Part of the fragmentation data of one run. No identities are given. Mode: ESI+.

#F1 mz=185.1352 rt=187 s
{"mzs": [163.939, 163.115, 139.108, 109.103, 151.070, 151.178, 105.069, 161.968, 101.950, 97.966, 183.097], "intensities": [10000, 8156, 6578, 6050, 5789, 5789, 5528, 5528, 5000, 4736, 3947]}

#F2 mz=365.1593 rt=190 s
{"mzs": [284.090, 141.097, 223.087, 168.082, 117.075, 137.059, 149.046, 253.112, 317.202, 363.201, 216.175, 322.671, 349.202, 185.120], "intensities": [10000, 9620, 9620, 8465, 8078, 8078, 8078, 8078, 8078, 8078, 7694, 7694, 7310, 5388]}

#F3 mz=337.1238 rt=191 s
{"mzs": [335.192, 290.994, 316.211, 283.162, 192.091, 219.175, 137.027, 244.131, 295.283, 241.068, 273.083, 291.197, 304.923], "intensities": [10000, 8434, 8434, 8128, 7815, 6562, 6249, 6249, 6249, 5936, 5936, 5936, 5936]}

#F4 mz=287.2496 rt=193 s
{"mzs": [184.170, 285.282, 185.173, 160.141, 183.944, 184.208, 186.174, 265.245, 97.109, 130.093, 140.116, 145.119, 153.125, 195.129], "intensities": [10000, 1398, 1277, 659, 519, 499, 459, 439, 419, 419, 419, 419, 419, 419]}

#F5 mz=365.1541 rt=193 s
{"mzs": [185.116, 363.223, 363.176, 176.071, 243.096, 217.871, 295.146, 120.050, 270.039, 284.026, 214.032], "intensities": [10000, 7109, 6446, 6221, 6221, 5334, 5110, 4888, 4888, 4888, 4222]}

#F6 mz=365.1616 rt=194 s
{"mzs": [185.114, 243.099, 183.103, 289.142, 123.044, 307.145, 137.061, 149.080, 157.084, 191.098, 297.072, 141.087, 281.232, 308.216], "intensities": [10000, 5173, 4311, 3965, 3795, 3795, 3622, 3622, 3622, 3622, 3622, 3449, 3449, 3449]}

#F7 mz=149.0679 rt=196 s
{"mzs": [105.033, 138.064, 106.036, 132.004, 130.009], "intensities": [10000, 2016, 1938, 1783, 1705]}

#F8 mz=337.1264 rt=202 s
{"mzs": [335.181, 78.967, 322.339, 153.063, 227.165, 221.081, 109.062, 295.064], "intensities": [10000, 2451, 2255, 2157, 2157, 2059, 1961, 1863]}

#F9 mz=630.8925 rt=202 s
{"mzs": [628.888, 628.383, 622.342, 620.368, 619.873, 133.087, 623.341, 548.274, 232.130, 449.961, 131.070, 274.074, 611.874, 199.097], "intensities": [10000, 5460, 3687, 3262, 2978, 2766, 2695, 1915, 1844, 1844, 1772, 1772, 1701, 1631]}

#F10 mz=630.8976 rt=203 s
{"mzs": [628.388, 620.381, 628.890, 622.849, 623.349, 619.871, 629.395, 622.347, 217.108, 564.301, 248.136, 620.881, 521.274, 621.367], "intensities": [10000, 8445, 6116, 5048, 4561, 3689, 3689, 3300, 2814, 2621, 2427, 2331, 2232, 2232]}

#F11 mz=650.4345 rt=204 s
{"mzs": [337.109, 349.179, 642.377, 433.142, 133.085, 641.876, 338.108, 437.231, 177.113, 197.072, 167.117, 333.173, 617.764, 335.204], "intensities": [10000, 7500, 5417, 5278, 5139, 5139, 4861, 4167, 4028, 3611, 3333, 3333, 3333, 3194]}

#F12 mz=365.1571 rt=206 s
{"mzs": [252.126, 186.123, 317.159, 108.018, 194.116, 294.146, 129.093, 201.087, 217.997, 185.121, 201.134, 246.104, 271.168, 310.226], "intensities": [10000, 9597, 9597, 9200, 9200, 9200, 8803, 8803, 8803, 8399, 8399, 8399, 8399, 8003]}

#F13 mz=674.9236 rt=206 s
{"mzs": [672.411, 672.904, 365.135, 673.414, 419.216, 663.897, 667.378, 133.087, 672.327, 393.204, 655.388, 437.233, 91.049, 375.213], "intensities": [10000, 6909, 4727, 4364, 3273, 2907, 2907, 2818, 2635, 2545, 2545, 2363, 2182, 2182]}

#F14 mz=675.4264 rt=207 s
{"mzs": [672.415, 672.916, 133.087, 437.232, 337.103, 666.890, 365.131, 655.394, 673.918, 261.131, 664.406, 217.105, 243.135, 544.844], "intensities": [10000, 8652, 6758, 6216, 4505, 4414, 4326, 3244, 3064, 2973, 2973, 2703, 2613, 2613]}

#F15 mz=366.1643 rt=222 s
{"mzs": [208.125, 167.068, 189.122, 191.018, 290.190, 348.091, 117.088, 244.092, 125.094, 250.157], "intensities": [10000, 8798, 8798, 8798, 8798, 8399, 7995, 7995, 7596, 7596]}

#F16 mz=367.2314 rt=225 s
{"mzs": [365.134, 164.916, 193.223, 365.194, 267.263, 259.974, 229.071, 163.070, 267.157, 309.092, 243.095], "intensities": [10000, 728, 728, 728, 696, 665, 633, 601, 601, 601, 570]}

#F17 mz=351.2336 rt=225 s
{"mzs": [349.198, 137.057, 195.121, 217.102, 151.148, 213.203, 120.056, 284.157, 168.898, 181.048, 249.148, 179.029, 199.101, 201.075], "intensities": [10000, 3881, 3731, 3731, 3435, 3435, 3284, 3284, 3136, 3136, 3136, 2985, 2985, 2985]}

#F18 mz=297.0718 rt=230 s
{"mzs": [257.247, 160.973, 158.976, 258.251, 209.119, 200.986, 257.006, 255.008, 211.069, 109.074, 229.023, 141.066, 275.257, 111.077], "intensities": [10000, 4397, 4014, 3312, 3186, 2867, 2867, 2293, 2230, 2102, 2102, 2039, 2039, 1976]}

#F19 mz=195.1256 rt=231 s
{"mzs": [153.072, 139.049, 161.978, 133.101, 141.080, 121.046, 135.114, 164.080, 133.062, 155.935, 177.103, 184.092, 117.036, 121.097], "intensities": [10000, 8574, 6665, 6431, 5952, 5713, 5479, 5479, 5239, 5000, 5000, 5000, 4524, 4524]}

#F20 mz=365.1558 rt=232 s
{"mzs": [363.191, 177.134, 121.041, 160.972, 235.138, 338.210, 267.012, 147.029, 195.118, 248.123], "intensities": [10000, 5661, 4718, 4342, 4151, 4151, 3962, 3586, 3586, 3586]}

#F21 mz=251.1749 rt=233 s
{"mzs": [105.035, 195.100, 157.029, 203.071, 95.084, 109.104, 166.952, 204.086, 222.114, 233.076, 249.144, 177.095], "intensities": [10000, 5084, 4408, 4237, 3221, 3221, 3221, 3221, 3221, 3221, 2881, 2542]}

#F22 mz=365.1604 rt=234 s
{"mzs": [363.178, 279.108, 363.204, 251.164, 93.071, 164.085, 171.096, 241.105, 268.167, 209.156, 265.144, 205.081, 207.970, 247.081], "intensities": [10000, 5953, 5714, 5478, 5239, 5239, 5239, 5239, 5239, 5000, 5000, 4764, 4764, 4764]}

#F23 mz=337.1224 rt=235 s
{"mzs": [335.189, 106.930, 179.000, 335.224, 257.247, 315.067, 239.971], "intensities": [10000, 8566, 8215, 8215, 6785, 6785, 6072]}

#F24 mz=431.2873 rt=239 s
{"mzs": [227.125, 228.127, 103.073, 237.110, 111.079, 327.942, 325.183, 429.208, 169.097, 301.047, 323.218, 372.106, 311.228], "intensities": [10000, 1274, 1025, 725, 675, 600, 550, 550, 525, 525, 475, 475, 375]}

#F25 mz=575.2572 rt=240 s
{"mzs": [337.106, 261.110, 338.106, 517.093, 339.105, 295.170, 357.130, 380.087, 538.846, 517.304, 105.030, 177.113, 529.116, 241.136], "intensities": [10000, 2993, 2042, 845, 810, 775, 775, 775, 775, 739, 704, 704, 704, 669]}

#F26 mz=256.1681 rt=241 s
{"mzs": [163.076, 105.034, 164.078, 217.073, 107.088, 237.149, 106.039, 121.100, 174.157, 195.137, 214.914, 160.912, 193.016, 123.044], "intensities": [10000, 2966, 1896, 769, 714, 687, 659, 632, 604, 604, 604, 577, 577, 549]}

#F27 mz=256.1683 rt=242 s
{"mzs": [163.075, 105.033, 164.081, 117.092, 103.077, 245.064, 241.133, 148.990, 181.161, 239.122], "intensities": [10000, 2766, 876, 553, 484, 484, 461, 438, 438, 346]}

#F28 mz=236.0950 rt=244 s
{"mzs": [163.073, 155.071, 105.035, 139.146, 213.915, 217.115, 117.088, 214.931, 163.026, 195.962, 145.018], "intensities": [10000, 3308, 3087, 1986, 1765, 1765, 1470, 1470, 1397, 1397, 1030]}

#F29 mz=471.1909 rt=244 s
{"mzs": [435.259, 384.939, 252.091, 168.072, 227.084, 135.116, 189.094, 261.118, 442.226, 155.117], "intensities": [10000, 9308, 8622, 8273, 7238, 6895, 6895, 6895, 6895, 6552]}

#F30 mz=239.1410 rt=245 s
{"mzs": [163.075, 164.078, 117.090, 105.034, 123.044, 106.036], "intensities": [10000, 1956, 1702, 1646, 387, 302]}

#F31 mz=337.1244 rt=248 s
{"mzs": [335.217, 267.155, 239.063, 293.076, 335.178, 121.043, 173.130, 203.104, 232.982, 257.253, 159.124, 193.123, 295.156, 105.028], "intensities": [10000, 4310, 4138, 3793, 3793, 3621, 3621, 3621, 3621, 3621, 3448, 3448, 3448, 3276]}

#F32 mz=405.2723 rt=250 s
{"mzs": [387.233, 369.224, 388.238, 171.098, 245.135, 370.226, 295.190, 389.236, 181.088, 189.107, 107.051, 199.137, 107.084, 139.073], "intensities": [10000, 3147, 2311, 2271, 1913, 1394, 1274, 1155, 1116, 1036, 956, 956, 916, 916]}

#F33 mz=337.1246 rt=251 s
{"mzs": [151.092, 311.070, 335.194, 322.132, 98.977, 95.086, 179.005, 212.200, 335.223], "intensities": [10000, 9655, 8621, 7931, 7241, 6552, 6552, 6552, 6552]}

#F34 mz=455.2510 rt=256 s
{"mzs": [383.170, 247.153, 256.078, 161.063, 121.043, 259.091, 118.978, 141.118, 401.206, 189.097, 261.113, 267.118, 352.288, 259.048], "intensities": [10000, 6975, 6513, 6046, 5579, 5350, 5117, 5117, 5117, 4883, 4883, 4883, 4883, 4419]}

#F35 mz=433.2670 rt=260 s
{"mzs": [227.127, 415.233, 245.137, 397.220, 416.233, 228.128, 399.228, 283.162, 422.672, 136.063, 153.002, 189.110, 254.068, 203.127], "intensities": [10000, 8687, 7065, 2106, 1992, 1842, 1354, 1316, 1015, 977, 940, 902, 827, 789]}

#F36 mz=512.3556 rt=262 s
{"mzs": [363.204, 237.100, 327.183, 201.079, 364.212, 345.196, 219.092, 202.082, 381.210, 183.070, 346.204, 365.210, 509.266, 388.247], "intensities": [10000, 5073, 3469, 2856, 2449, 2186, 2157, 1632, 1516, 1428, 1428, 991, 933, 904]}

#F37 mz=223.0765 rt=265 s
{"mzs": [207.031, 209.009, 196.975, 197.011, 120.000, 160.124, 155.000, 153.015, 169.050, 162.964, 207.076, 141.958, 149.027, 205.096], "intensities": [10000, 6113, 4028, 3889, 3750, 3611, 3472, 3333, 3333, 3193, 3193, 3057, 3057, 3057]}

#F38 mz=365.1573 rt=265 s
{"mzs": [183.042, 235.206, 181.048, 309.100, 363.200], "intensities": [10000, 9562, 8260, 8260, 6086]}

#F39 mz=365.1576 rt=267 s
{"mzs": [148.060, 363.212, 347.186, 107.092, 97.993, 197.092, 251.088, 220.092, 98.105, 258.108, 284.891, 151.097, 133.081, 243.099], "intensities": [10000, 6668, 6428, 5950, 5714, 5714, 5714, 5237, 5000, 5000, 5000, 4763, 4523, 3809]}

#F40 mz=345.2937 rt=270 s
{"mzs": [226.216, 227.220, 163.075, 105.035, 225.179, 228.218, 235.160, 343.229, 291.204, 164.078, 246.073, 292.207, 213.090, 216.143], "intensities": [10000, 2900, 2551, 1949, 603, 603, 557, 534, 511, 487, 487, 487, 464, 464]}

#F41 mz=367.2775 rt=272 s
{"mzs": [365.135, 95.088, 269.027, 267.195, 348.253, 365.191, 243.098, 365.223], "intensities": [10000, 959, 738, 701, 627, 591, 517, 480]}

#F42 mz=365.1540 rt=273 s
{"mzs": [204.089, 152.108, 150.968, 212.122, 234.058, 305.159, 315.152, 245.005, 344.998, 243.101], "intensities": [10000, 8846, 7692, 7692, 7692, 7692, 7692, 7308, 7308, 6923]}

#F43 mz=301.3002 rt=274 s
{"mzs": [240.231, 241.236, 242.244, 179.003, 266.247, 205.053, 211.136, 201.154, 285.244, 127.108, 263.038], "intensities": [10000, 1774, 1075, 672, 645, 591, 591, 538, 538, 511, 511]}

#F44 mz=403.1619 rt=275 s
{"mzs": [329.070, 256.069, 309.044, 165.055, 137.062, 367.099, 225.090, 299.050, 344.086, 346.099, 327.052, 172.070, 282.056, 315.092], "intensities": [10000, 8049, 7563, 7320, 6344, 6344, 6097, 6097, 6097, 6097, 5854, 5611, 5611, 5611]}

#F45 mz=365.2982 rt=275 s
{"mzs": [262.212, 307.271, 126.053, 240.232, 263.217, 243.096, 129.066, 334.088, 314.161, 347.209, 362.693, 146.023, 181.086, 342.215], "intensities": [10000, 5656, 3770, 2971, 2115, 1771, 1314, 1314, 1257, 1200, 1200, 1143, 1086, 1086]}

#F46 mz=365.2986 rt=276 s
{"mzs": [240.233, 307.273, 362.767, 241.237, 126.054, 308.273, 262.210, 183.176, 363.239, 218.155, 362.269, 107.088, 189.100, 136.071], "intensities": [10000, 5326, 3832, 3272, 2804, 2429, 2291, 2149, 1262, 1122, 1075, 1028, 1028, 981]}

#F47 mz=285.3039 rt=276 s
{"mzs": [240.234, 106.086, 241.235, 193.201, 215.068, 229.219, 183.173, 240.284, 283.082, 113.057, 135.084, 95.092, 116.107, 175.993], "intensities": [10000, 4364, 2121, 1697, 1636, 1455, 1394, 1394, 1394, 1333, 1333, 1273, 1273, 1273]}

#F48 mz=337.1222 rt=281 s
{"mzs": [335.219, 311.158, 97.097, 193.066, 279.055, 189.160, 192.009, 192.944, 297.069, 335.171], "intensities": [10000, 2086, 2000, 1825, 1739, 1652, 1652, 1652, 1652, 1130]}

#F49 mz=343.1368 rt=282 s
{"mzs": [240.233, 105.032, 241.231, 163.074, 135.042, 311.054, 282.085, 285.071, 239.071, 153.018, 227.063, 154.017, 283.059, 298.049], "intensities": [10000, 5471, 4035, 2107, 1749, 1659, 1525, 1390, 1256, 1211, 1211, 1121, 1121, 1077]}

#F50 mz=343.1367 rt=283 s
{"mzs": [240.232, 163.075, 105.033, 285.074, 153.019, 282.092, 164.077, 135.042, 241.235, 239.073, 328.095, 309.080, 313.069, 133.064], "intensities": [10000, 9050, 4027, 2863, 2366, 2158, 2117, 2075, 2075, 1701, 1701, 1660, 1618, 1577]}

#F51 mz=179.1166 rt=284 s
{"mzs": [123.042, 163.130, 161.096, 141.064, 152.076, 107.070, 146.073, 150.036, 153.935, 115.964, 118.080, 147.029, 153.987, 166.072], "intensities": [10000, 8037, 7842, 5684, 4705, 4116, 4116, 4116, 4116, 3921, 3921, 3921, 3921, 3921]}

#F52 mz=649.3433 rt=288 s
{"mzs": [155.070, 337.105, 111.044, 156.075, 431.154, 111.085, 320.920, 605.283, 199.098, 383.147, 632.413, 154.039, 173.078, 174.086], "intensities": [10000, 8474, 4952, 3428, 2667, 2381, 2190, 2095, 1999, 1904, 1904, 1809, 1809, 1809]}

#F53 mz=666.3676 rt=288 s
{"mzs": [649.306, 155.070, 650.308, 217.106, 173.078, 156.072, 199.098, 111.045, 651.312, 147.084, 230.050, 105.039, 261.824, 655.870], "intensities": [10000, 6869, 4978, 2811, 2257, 1982, 1752, 1659, 1659, 1244, 1198, 1152, 1106, 1106]}

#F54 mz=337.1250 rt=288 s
{"mzs": [314.130, 257.244, 120.080, 208.937, 111.039, 279.188, 306.073, 207.176, 216.099, 275.077, 321.159, 322.203, 335.259, 335.220], "intensities": [10000, 8388, 7745, 7745, 7418, 7418, 7097, 6127, 6127, 6127, 6127, 6127, 6127, 4518]}

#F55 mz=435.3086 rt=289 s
{"mzs": [433.150, 139.048, 317.060, 99.042, 121.045, 369.051, 149.061, 107.049, 250.091, 261.136, 289.069, 296.189, 313.030, 329.099], "intensities": [10000, 4907, 2275, 1736, 1377, 1377, 1316, 1257, 1257, 1257, 1257, 1257, 1257, 1257]}

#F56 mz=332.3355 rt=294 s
{"mzs": [149.059, 98.984, 270.279, 105.034, 128.067, 150.061, 174.987, 123.117, 173.119, 264.165, 114.055, 217.035], "intensities": [10000, 6756, 5672, 3647, 3512, 3378, 3378, 3241, 3107, 2973, 2567, 2567]}

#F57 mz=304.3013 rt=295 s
{"mzs": [286.272, 257.266, 160.058, 151.109, 232.136, 191.104, 95.084, 113.060, 202.128, 241.238, 267.039, 256.268, 268.264], "intensities": [10000, 6663, 5712, 5238, 5238, 4762, 4523, 4523, 4523, 4523, 4523, 4047, 3808]}

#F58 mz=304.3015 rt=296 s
{"mzs": [285.277, 227.033, 239.002, 122.075, 201.123, 131.082, 242.054, 173.130, 286.275, 256.262], "intensities": [10000, 7428, 7142, 6568, 6286, 5999, 5712, 5426, 4857, 3999]}

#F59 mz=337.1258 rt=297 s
{"mzs": [335.224, 151.151, 162.107, 211.096, 189.111, 99.043, 251.164, 273.126, 300.851, 335.188], "intensities": [10000, 7716, 7145, 7145, 6855, 6285, 5428, 5428, 5428, 4857]}

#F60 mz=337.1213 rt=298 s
{"mzs": [335.187, 334.212, 137.071, 137.088, 215.126], "intensities": [10000, 5642, 5129, 5129, 4102]}

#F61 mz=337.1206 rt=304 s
{"mzs": [335.222, 291.184, 278.100, 155.102, 253.077, 178.083, 274.929, 292.142, 335.192], "intensities": [10000, 7882, 6969, 6366, 6366, 6062, 6062, 5758, 4546]}

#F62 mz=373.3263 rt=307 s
{"mzs": [254.247, 256.246, 255.252, 149.057, 254.207, 326.159, 137.097, 146.988, 197.078, 130.086, 265.135, 314.224, 321.019, 355.193], "intensities": [10000, 1111, 996, 920, 920, 920, 843, 843, 804, 728, 728, 728, 728, 728]}

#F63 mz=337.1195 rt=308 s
{"mzs": [147.050, 200.864, 151.097, 168.041, 273.211, 275.114, 281.135, 314.054, 221.149, 293.846], "intensities": [10000, 8800, 8000, 7600, 7600, 7600, 7600, 7200, 6000, 6000]}

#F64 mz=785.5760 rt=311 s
{"mzs": [268.264, 371.327, 372.329, 269.267], "intensities": [10000, 7163, 1917, 1136]}

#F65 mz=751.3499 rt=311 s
{"mzs": [437.192, 438.194, 119.084, 439.195, 303.120, 415.216, 668.347, 335.212, 416.216, 435.898, 248.010, 697.487, 135.080, 281.135], "intensities": [10000, 5288, 1158, 1027, 869, 816, 658, 553, 553, 553, 526, 526, 500, 500]}

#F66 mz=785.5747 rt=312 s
{"mzs": [268.263, 371.326, 372.329, 269.266, 437.190, 373.333, 415.209, 453.146], "intensities": [10000, 5586, 2832, 2350, 1214, 431, 431, 405]}

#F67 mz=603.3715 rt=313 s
{"mzs": [415.232, 227.129, 567.316, 397.220, 585.326, 586.334, 416.240, 189.107, 398.224, 125.097, 228.130, 107.087, 417.237, 568.317], "intensities": [10000, 4766, 4421, 4028, 3342, 2974, 2678, 1892, 1597, 1499, 1278, 1130, 884, 860]}

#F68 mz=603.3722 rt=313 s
{"mzs": [415.232, 227.128, 397.223, 567.313, 585.328, 568.316, 586.331, 97.099, 549.308, 398.224, 416.237, 587.335, 189.112, 379.203], "intensities": [10000, 3433, 3254, 3174, 2937, 2440, 1964, 1310, 1190, 1171, 1131, 912, 655, 635]}

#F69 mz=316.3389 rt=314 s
{"mzs": [149.059, 106.086, 105.034, 150.062, 236.081, 314.139, 95.049, 113.100, 185.010, 269.181, 269.272, 117.004, 181.123, 270.265], "intensities": [10000, 5529, 4942, 3646, 3058, 2824, 2588, 2588, 2471, 2471, 2352, 2235, 2235, 2235]}

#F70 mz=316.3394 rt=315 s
{"mzs": [149.059, 105.031, 159.973, 247.097, 236.005, 294.122, 121.100, 150.058, 189.021, 127.110, 148.135, 159.116], "intensities": [10000, 3934, 3035, 3035, 2586, 2472, 2247, 2247, 2247, 2135, 2135, 2135]}

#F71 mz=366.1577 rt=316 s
{"mzs": [243.098, 303.016, 308.967, 301.188, 348.251, 253.185], "intensities": [10000, 8065, 7739, 7418, 7098, 6131]}

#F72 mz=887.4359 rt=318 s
{"mzs": [671.303, 353.072, 601.243, 742.335, 633.774, 841.251, 119.091, 428.253, 674.060, 155.072, 235.154, 131.081, 387.179, 133.078], "intensities": [10000, 8386, 8386, 8386, 8065, 8065, 7744, 7419, 7419, 7098, 6777, 6451, 6451, 6130]}

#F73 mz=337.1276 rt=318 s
{"mzs": [298.142, 321.241, 335.221, 276.173], "intensities": [10000, 10000, 8003, 7602]}

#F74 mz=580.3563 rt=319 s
{"mzs": [337.106, 338.107, 339.113, 335.227, 266.212, 400.322, 528.032, 504.672, 535.776, 370.290, 180.110, 213.067, 234.185, 293.213], "intensities": [10000, 3635, 1185, 1102, 854, 717, 661, 634, 634, 579, 551, 523, 523, 523]}

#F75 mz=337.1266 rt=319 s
{"mzs": [335.224, 123.083, 275.054, 231.095, 176.009, 218.073, 195.098], "intensities": [10000, 3424, 3150, 3013, 2876, 2876, 2602]}

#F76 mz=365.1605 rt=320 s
{"mzs": [120.986, 245.051, 256.068, 220.027, 223.131, 254.068, 311.113, 363.246, 133.065, 344.097, 363.165], "intensities": [10000, 9615, 8846, 8077, 7692, 7692, 7692, 7692, 7308, 7308, 6923]}

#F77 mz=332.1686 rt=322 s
{"mzs": [149.060, 105.034, 150.063, 106.037], "intensities": [10000, 2788, 1017, 422]}

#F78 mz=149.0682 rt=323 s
{"mzs": [105.033, 106.036, 147.079, 118.967, 113.051], "intensities": [10000, 2535, 799, 695, 660]}

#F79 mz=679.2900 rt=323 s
{"mzs": [365.134, 337.104, 366.139, 164.078, 252.179, 303.186, 139.073, 373.142, 662.004, 416.104, 503.262, 622.254, 475.299, 367.143], "intensities": [10000, 4299, 1608, 673, 673, 673, 614, 614, 614, 585, 585, 585, 555, 497]}

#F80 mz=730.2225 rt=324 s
{"mzs": [434.075, 416.065, 149.060, 417.068, 435.080, 197.008, 179.000, 327.057, 105.033, 160.989, 233.088, 486.522, 249.054, 245.079], "intensities": [10000, 8794, 2944, 2482, 2411, 2092, 2021, 1454, 1348, 1241, 993, 922, 886, 851]}

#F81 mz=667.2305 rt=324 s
{"mzs": [353.077, 355.079, 354.081, 399.078, 221.155, 334.088, 340.767, 509.754, 267.051, 330.279, 150.068, 351.213, 435.201, 165.965], "intensities": [10000, 1986, 1781, 616, 594, 571, 548, 548, 502, 502, 479, 479, 479, 434]}

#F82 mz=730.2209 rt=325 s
{"mzs": [434.075, 416.067, 149.058, 435.082, 215.031, 337.104, 417.070, 160.991, 197.006, 282.236, 571.802, 236.971, 309.044, 529.637], "intensities": [10000, 5654, 2683, 2205, 1565, 1501, 1373, 1214, 958, 799, 735, 703, 703, 703]}

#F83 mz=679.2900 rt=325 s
{"mzs": [365.136, 337.104, 366.140, 338.108, 223.146, 215.140, 368.998, 541.174, 105.073, 555.953, 340.822, 384.089, 215.039, 566.372], "intensities": [10000, 6274, 3613, 1709, 756, 728, 728, 728, 672, 672, 645, 645, 616, 588]}

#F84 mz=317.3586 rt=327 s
{"mzs": [149.060, 150.062, 105.033, 205.184, 296.175, 159.970, 106.039, 118.045, 210.065, 139.963, 229.216, 99.094, 141.163, 181.158], "intensities": [10000, 2963, 1976, 554, 468, 450, 433, 416, 416, 398, 398, 381, 381, 381]}

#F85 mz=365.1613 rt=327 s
{"mzs": [363.159, 323.162, 225.215, 223.149, 333.659, 198.070, 116.011, 321.212, 323.106, 248.167, 331.223, 265.893, 309.264], "intensities": [10000, 7760, 6381, 4139, 3965, 3793, 3621, 3621, 3621, 3449, 3449, 3275, 3275]}

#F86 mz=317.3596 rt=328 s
{"mzs": [149.059, 150.063, 105.034, 106.038, 176.015, 281.250, 147.116, 177.088, 192.194, 263.242, 291.065, 298.306, 192.980, 130.077], "intensities": [10000, 2629, 2489, 1644, 1268, 1268, 1174, 1080, 1080, 1080, 1080, 1080, 1033, 986]}

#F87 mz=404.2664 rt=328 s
{"mzs": [191.106, 237.148, 135.080, 173.095, 107.049, 192.109, 108.052, 103.075, 341.128, 161.094, 241.126, 238.156, 116.966, 193.923], "intensities": [10000, 8096, 3628, 1678, 1111, 1088, 884, 839, 703, 657, 657, 635, 612, 522]}

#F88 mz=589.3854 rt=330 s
{"mzs": [289.144, 307.154, 306.166, 290.147, 120.956, 567.304, 136.918, 381.246, 570.343, 284.193, 291.139], "intensities": [10000, 1790, 1595, 1478, 1362, 817, 778, 778, 778, 739, 506]}

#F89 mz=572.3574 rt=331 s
{"mzs": [289.143, 258.242, 290.148, 120.956, 291.145, 318.212, 217.123, 146.095, 184.138, 377.227, 541.334, 367.175, 538.486, 198.017], "intensities": [10000, 1582, 1462, 1343, 1134, 895, 865, 687, 657, 657, 657, 627, 627, 597]}

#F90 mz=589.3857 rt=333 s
{"mzs": [289.144, 290.144, 120.955, 246.170, 102.071, 307.166, 136.927, 311.116, 250.940, 159.079, 571.324, 587.347], "intensities": [10000, 1569, 1340, 948, 850, 850, 817, 719, 686, 654, 588, 555]}

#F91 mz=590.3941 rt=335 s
{"mzs": [289.144, 311.127, 120.955, 291.138, 397.218, 569.316, 533.322, 135.084, 294.184, 317.163, 327.103, 193.121, 307.160, 99.044], "intensities": [10000, 4326, 1984, 1786, 1310, 1270, 992, 912, 912, 912, 873, 833, 833, 793]}

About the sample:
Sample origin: Homo sapiens
Mass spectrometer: maXis
Sample: material: skin swab
Dataset: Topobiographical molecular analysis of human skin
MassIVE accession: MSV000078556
